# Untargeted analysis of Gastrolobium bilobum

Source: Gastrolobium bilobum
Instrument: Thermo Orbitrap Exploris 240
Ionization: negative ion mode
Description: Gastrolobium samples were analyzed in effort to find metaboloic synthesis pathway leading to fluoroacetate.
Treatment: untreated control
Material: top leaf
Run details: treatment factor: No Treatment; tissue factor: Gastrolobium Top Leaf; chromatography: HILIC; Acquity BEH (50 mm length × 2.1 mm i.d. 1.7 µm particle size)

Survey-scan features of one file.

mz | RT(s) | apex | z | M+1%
180.8620 | 172 | 7.0e4 | - | -
182.9982 | 173 | 1.9e5 | - | -
334.8635 | 173 | 9.2e4 | - | -
227.0544 | 173 | 6.9e4 | - | -
191.0197 | 173 | 1.0e5 | - | -
182.9802 | 174 | 1.7e5 | - | -
80.0016 | 174 | 6.4e4 | - | -
163.0248 | 174 | 9.3e4 | - | -
188.9330 | 174 | 1.9e5 | - | -
326.8301 | 175 | 2.1e5 | - | -
102.9488 | 175 | 1.6e5 | - | -
182.9991 | 175 | 1.9e5 | - | -
183.0032 | 175 | 8.7e4 | - | -
337.8611 | 175 | 7.0e4 | - | -
191.9286 | 175 | 6.0e4 | - | -
280.9383 | 176 | 1.2e5 | - | -
191.9322 | 176 | 7.8e4 | - | -
336.8588 | 176 | 6.6e5 | - | -
144.8944 | 176 | 5.5e4 | - | -
366.9845 | 176 | 1.3e5 | - | -
308.8637 | 176 | 9.0e4 | - | -
208.9770 | 176 | 8.8e4 | - | -
306.9376 | 176 | 2.6e5 | - | -
152.9785 | 176 | 2.6e5 | - | -
289.9367 | 176 | 1.2e5 | - | -
144.9433 | 176 | 7.6e4 | - | -
184.9504 | 176 | 7.3e4 | - | -
179.9813 | 176 | 6.9e4 | - | -
100.9048 | 176 | 6.4e4 | - | -
207.9311 | 177 | 6.0e4 | - | -
257.9550 | 177 | 1.1e5 | - | -
210.9836 | 177 | 1.4e5 | - | -
204.9565 | 177 | 2.4e5 | - | -
87.0087 | 177 | 1.9e5 | - | -
482.7892 | 177 | 8.6e4 | - | -
93.0079 | 177 | 5.1e5 | - | -
161.8846 | 177 | 6.0e4 | - | -
210.9497 | 177 | 9.5e4 | - | -
297.9849 | 177 | 7.0e4 | - | -
258.9513 | 178 | 1.4e5 | - | -
234.7614 | 178 | 6.5e4 | - | -
476.7761 | 178 | 6.3e4 | - | -
181.9768 | 178 | 1.3e5 | - | -
316.8012 | 178 | 7.2e4 | - | -
235.9261 | 178 | 2.5e5 | - | -
120.0316 | 178 | 1.9e5 | - | -
232.9521 | 178 | 9.0e4 | - | -
204.0854 | 178 | 6.4e4 | - | -
199.8868 | 178 | 1.9e5 | - | -
210.8841 | 178 | 1.0e5 | - | -
100.9050 | 178 | 6.7e4 | - | -
154.9742 | 178 | 5.2e5 | - | -
212.8816 | 178 | 6.3e4 | - | -
224.9087 | 179 | 1.6e5 | - | -
220.9624 | 179 | 5.8e4 | - | -
93.0078 | 179 | 4.6e5 | - | -
231.9551 | 179 | 7.4e4 | - | -
227.0582 | 179 | 9.8e4 | - | -
128.9749 | 179 | 6.9e4 | - | -
328.8270 | 179 | 9.6e4 | - | -
307.8560 | 179 | 6.9e4 | - | -
197.8898 | 179 | 5.4e5 | - | -
353.8489 | 179 | 8.4e4 | - | -
194.9888 | 179 | 5.7e4 | - | -
206.9660 | 179 | 5.4e4 | - | -
534.8038 | 180 | 6.6e4 | - | -
183.0053 | 180 | 5.7e4 | - | -
256.9639 | 180 | 5.6e4 | - | -
180.9787 | 180 | 5.5e4 | - | -
166.9937 | 180 | 1.6e5 | - | -
346.9784 | 180 | 2.4e5 | - | -
87.0087 | 180 | 2.1e5 | - | -
206.9791 | 180 | 5.4e4 | - | -
174.8650 | 181 | 6.4e4 | - | -
93.0079 | 181 | 5.4e5 | - | -
68.9960 | 181 | 2.2e5 | - | -
182.9802 | 181 | 2.1e5 | - | -
66.0098 | 181 | 1.1e5 | - | -
230.7664 | 181 | 6.6e4 | - | -
228.9821 | 181 | 9.0e4 | - | -
227.0540 | 181 | 7.2e4 | - | -
404.8461 | 181 | 1.3e5 | - | -
234.7614 | 181 | 5.9e4 | - | -
182.9987 | 182 | 1.7e5 | - | -
187.9417 | 182 | 5.9e4 | - | -
87.0087 | 182 | 1.8e5 | - | -
472.8336 | 182 | 1.1e5 | - | -
189.8581 | 183 | 2.2e5 | - | -
80.0016 | 183 | 5.4e4 | - | -
456.8614 | 183 | 7.1e4 | - | -
87.0087 | 183 | 2.1e5 | - | -
214.8799 | 183 | 1.1e5 | - | -
128.9596 | 183 | 5.7e4 | - | -
386.8412 | 183 | 2.4e5 | - | -
248.8871 | 183 | 7.2e4 | - | -
183.0025 | 184 | 9.4e4 | - | -
158.9786 | 184 | 5.9e4 | - | -
376.8125 | 185 | 6.8e4 | - | -
332.8695 | 185 | 6.6e4 | - | -
224.8035 | 185 | 9.3e4 | - | -
340.8357 | 185 | 7.8e4 | - | -
75.0087 | 185 | 2.2e5 | - | -
226.8012 | 186 | 6.4e4 | - | -
275.9061 | 186 | 5.6e4 | - | -
187.8610 | 187 | 3.3e5 | - | -
227.0607 | 187 | 5.7e4 | - | -
93.0079 | 187 | 5.3e5 | - | -
182.9993 | 187 | 1.8e5 | - | -
100.9049 | 187 | 6.2e4 | - | -
93.0079 | 188 | 4.8e5 | - | -
227.0566 | 188 | 7.6e4 | - | -
219.0147 | 189 | 5.5e4 | - | -
196.8943 | 189 | 6.5e4 | - | -
182.9803 | 189 | 1.9e5 | - | -
191.9323 | 189 | 5.9e4 | - | -
258.9159 | 190 | 3.7e5 | - | -
182.9983 | 190 | 2.1e5 | - | -
244.9855 | 190 | 1.2e5 | - | -
229.0059 | 190 | 7.8e4 | - | -
120.0315 | 191 | 1.7e5 | - | -
80.0016 | 191 | 6.3e4 | - | -
93.0078 | 191 | 4.8e5 | - | -
310.9310 | 191 | 8.8e4 | - | -
163.9858 | 191 | 5.5e4 | - | -
183.0037 | 192 | 6.5e4 | - | -
93.0079 | 192 | 4.3e5 | - | -
408.8230 | 192 | 8.6e4 | - | -
160.8420 | 192 | 3.2e5 | - | -
162.8391 | 192 | 3.2e5 | - | -
128.9596 | 193 | 5.5e4 | - | -
227.0555 | 193 | 7.2e4 | - | -
227.0595 | 193 | 6.4e4 | - | -
394.8907 | 193 | 1.9e5 | - | -
157.8719 | 194 | 6.2e4 | - | -
66.0098 | 194 | 1.0e5 | - | -
138.8602 | 194 | 7.6e4 | - | -
182.9991 | 194 | 1.4e5 | - | -
93.0079 | 194 | 4.6e5 | - | -
326.9034 | 194 | 2.8e5 | - | -
182.9803 | 194 | 1.4e5 | - | -
68.0016 | 194 | 1.2e5 | - | -
212.9791 | 195 | 1.4e5 | - | -
384.8620 | 195 | 5.5e4 | - | -
229.0087 | 195 | 8.4e4 | - | -
120.0316 | 195 | 1.9e5 | - | -
118.9925 | 196 | 2.5e5 | - | -
264.8817 | 196 | 5.6e4 | - | -
116.9285 | 196 | 8.9e4 | - | -
229.0083 | 196 | 7.2e4 | - | -
227.0563 | 197 | 7.0e4 | - | -
89.0244 | 197 | 7.0e5 | - | -
229.0089 | 197 | 6.4e4 | - | -
164.8362 | 197 | 1.3e5 | - | -
276.0337 | 197 | 7.9e4 | - | -
164.9570 | 198 | 6.9e4 | - | -
182.9845 | 198 | 3.0e5 | - | -
129.9758 | 198 | 2.1e5 | - | -
378.9182 | 198 | 5.5e4 | - | -
227.0560 | 198 | 6.2e4 | - | -
182.9801 | 198 | 1.3e5 | - | -
126.9050 | 198 | 7.5e4 | - | -
93.0079 | 199 | 4.5e5 | - | -
132.8678 | 199 | 7.0e5 | - | -
316.9480 | 199 | 1.3e5 | - | -
89.0244 | 199 | 6.7e5 | - | -
155.8742 | 199 | 1.0e5 | - | -
316.8746 | 199 | 6.9e4 | - | -
182.9784 | 200 | 1.1e5 | - | -
89.0244 | 200 | 6.8e5 | - | -
66.0098 | 200 | 9.7e4 | - | -
247.9599 | 201 | 1.4e5 | - | -
132.8679 | 201 | 6.1e5 | - | -
228.9792 | 201 | 5.5e4 | - | -
89.0244 | 201 | 6.4e5 | - | -
168.9894 | 201 | 9.4e4 | - | -
93.0079 | 202 | 4.3e5 | - | -
170.8333 | 202 | 1.0e5 | - | -
227.0540 | 202 | 6.1e4 | - | -
229.0086 | 202 | 5.5e4 | - | -
275.9061 | 202 | 5.3e4 | - | -
248.9605 | 202 | 2.4e5 | - | -
118.9926 | 202 | 2.7e5 | - | -
101.9809 | 202 | 6.4e4 | - | -
163.9857 | 202 | 5.5e4 | - | -
238.9317 | 203 | 5.9e4 | - | -
102.9568 | 203 | 1.2e5 | - | -
93.0079 | 203 | 4.6e5 | - | -
197.9632 | 204 | 4.9e5 | - | -
133.0143 | 204 | 6.3e4 | - | -
240.8709 | 204 | 5.8e4 | - | -
121.9441 | 204 | 5.4e4 | - | -
116.9285 | 204 | 3.8e5 | - | -
172.8305 | 204 | 5.9e4 | - | -
384.9354 | 205 | 5.7e4 | - | -
89.0244 | 205 | 6.1e5 | - | -
116.9285 | 205 | 4.2e5 | - | -
168.8363 | 206 | 6.5e4 | - | -
68.9958 | 206 | 1.2e5 | - | -
119.9470 | 206 | 9.8e4 | - | -
182.9779 | 206 | 7.7e4 | - | -
227.0588 | 206 | 5.7e4 | - | -
196.9017 | 206 | 5.5e4 | - | -
223.9086 | 206 | 6.6e4 | - | -
116.9285 | 207 | 6.1e5 | - | -
171.9469 | 207 | 2.1e5 | - | -
194.9058 | 208 | 3.6e5 | - | -
195.9058 | 208 | 6.8e4 | - | -
89.0244 | 208 | 5.7e5 | - | -
177.9031 | 208 | 9.6e4 | - | -
213.8798 | 208 | 2.9e5 | - | -
215.8767 | 208 | 1.2e5 | - | -
101.9337 | 208 | 3.7e5 | - | -
93.0079 | 209 | 4.2e5 | - | -
101.9414 | 209 | 6.1e4 | - | -
174.9263 | 209 | 6.5e4 | - | -
101.9337 | 209 | 3.7e5 | - | -
129.9364 | 209 | 1.8e5 | - | -
99.9258 | 209 | 1.0e5 | - | -
101.9337 | 210 | 5.2e5 | - | -
328.9039 | 210 | 9.9e4 | - | -
173.8288 | 210 | 6.5e4 | - | -
145.9236 | 211 | 5.3e5 | - | -
68.9958 | 211 | 1.0e5 | - | -
367.9065 | 211 | 6.0e4 | - | -
135.8948 | 211 | 7.3e4 | - | -
252.9034 | 211 | 6.0e4 | - | -
184.9159 | 211 | 8.3e4 | - | -
315.8335 | 211 | 5.8e4 | - | -
174.8871 | 211 | 5.7e4 | - | -
101.9337 | 211 | 5.6e5 | - | -
146.9224 | 212 | 1.7e5 | - | -
145.9236 | 212 | 5.7e5 | - | -
167.8367 | 212 | 2.9e5 | - | -
277.9065 | 212 | 6.0e4 | - | -
171.8315 | 212 | 1.9e5 | - | -
101.9337 | 212 | 6.8e5 | - | -
169.8340 | 212 | 3.6e5 | - | -
89.0244 | 212 | 5.2e5 | - | -
185.9112 | 213 | 8.4e4 | - | -
101.9337 | 213 | 6.9e5 | - | -
101.9337 | 213 | 6.7e5 | - | -
201.9061 | 213 | 2.6e5 | - | -
216.8805 | 213 | 1.8e5 | - | -
191.8579 | 213 | 6.2e4 | - | -
257.8192 | 213 | 1.7e5 | - | -
189.8615 | 213 | 8.5e4 | - | -
255.8222 | 214 | 1.7e5 | - | -
218.8765 | 214 | 1.0e5 | - | -
160.9355 | 214 | 7.0e4 | - | -
192.8406 | 214 | 5.4e4 | - | -
197.8080 | 214 | 1.5e5 | - | -
316.7393 | 214 | 1.3e5 | - | -
98.9391 | 215 | 3.5e5 | - | -
115.9207 | 215 | 3.3e5 | - | -
199.8050 | 216 | 6.8e4 | - | -
218.8488 | 216 | 5.7e4 | - | -
195.8109 | 216 | 1.2e5 | - | -
98.9391 | 217 | 4.1e5 | - | -
130.9394 | 217 | 6.4e4 | - | -
102.9378 | 217 | 5.8e4 | - | -
227.0578 | 217 | 5.5e4 | - | -
68.9958 | 217 | 8.8e4 | - | -
100.9290 | 217 | 5.4e4 | - | -
115.9207 | 218 | 3.7e5 | - | -
233.9361 | 221 | 5.8e4 | - | -
130.9397 | 221 | 7.7e4 | - | -
135.8948 | 221 | 1.3e5 | - | -
99.9259 | 222 | 9.5e4 | - | -
130.9396 | 222 | 7.2e4 | - | -
144.9310 | 224 | 6.3e4 | - | -
115.9207 | 225 | 4.4e5 | - | -
98.9391 | 225 | 4.6e5 | - | -
200.8507 | 225 | 6.5e4 | - | -
227.0575 | 226 | 5.2e5 | - | -
144.9313 | 226 | 5.7e4 | - | -
98.9391 | 226 | 4.5e5 | - | -
144.9156 | 226 | 6.0e4 | - | -
200.8527 | 227 | 5.3e4 | - | -
68.9958 | 227 | 8.9e4 | - | -
